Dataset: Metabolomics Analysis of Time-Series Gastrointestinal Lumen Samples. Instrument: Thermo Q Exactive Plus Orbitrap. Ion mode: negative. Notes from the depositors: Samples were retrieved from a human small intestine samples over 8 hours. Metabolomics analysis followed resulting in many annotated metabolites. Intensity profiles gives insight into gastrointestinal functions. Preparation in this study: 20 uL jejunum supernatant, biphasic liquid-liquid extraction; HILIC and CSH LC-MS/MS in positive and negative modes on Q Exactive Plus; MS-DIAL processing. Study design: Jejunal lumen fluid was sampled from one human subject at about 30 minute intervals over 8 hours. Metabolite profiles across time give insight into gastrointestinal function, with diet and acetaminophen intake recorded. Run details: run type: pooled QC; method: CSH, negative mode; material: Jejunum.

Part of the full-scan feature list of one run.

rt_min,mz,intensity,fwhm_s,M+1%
2.29,212.052,1.7e5,3,-
2.29,116.927,1.3e5,4,-
2.29,157.085,1.1e5,2,-
2.30,254.960,2.5e5,6,-
2.30,135.034,1.9e5,4,-
2.30,374.893,1.7e5,4,-
2.30,148.112,1.3e5,4,-
2.30,353.087,1.3e5,4,-
2.30,284.266,1.2e5,4,-
2.30,212.020,8.2e5,1,-
2.30,213.136,1.3e5,4,-
2.31,354.238,4.8e5,3,-
2.32,340.253,7.2e5,3,-
2.32,609.439,4.9e5,4,-
2.32,420.241,4.9e5,4,-
2.32,536.471,4.4e5,2,-
2.32,393.266,8.5e5,3,-
2.32,588.509,8.1e5,4,-
2.32,413.220,8.0e5,5,-
2.32,535.460,6.6e5,3,-
2.32,356.214,4.2e5,5,-
2.33,141.000,8.4e5,144,-
2.33,313.190,7.9e5,5,-
2.34,339.213,2.7e5,5,-
2.34,615.456,1.0e6,4,35
2.34,315.253,7.1e5,3,-
2.34,127.868,3.6e5,2,-
2.34,321.241,3.5e5,4,-
2.34,465.305,2.3e5,3,-
2.34,127.870,2.2e5,2,-
2.35,440.282,8.1e5,3,-
2.35,295.225,2.9e5,4,-
2.35,254.111,2.5e5,4,-
2.36,214.079,9.3e5,11,-
2.36,283.263,7.8e5,12,-
2.36,319.245,6.2e5,4,-
2.37,293.175,5.8e5,6,-
2.37,317.249,5.0e5,5,-
2.37,139.005,1.7e5,5,-
2.37,293.248,3.8e5,2,-
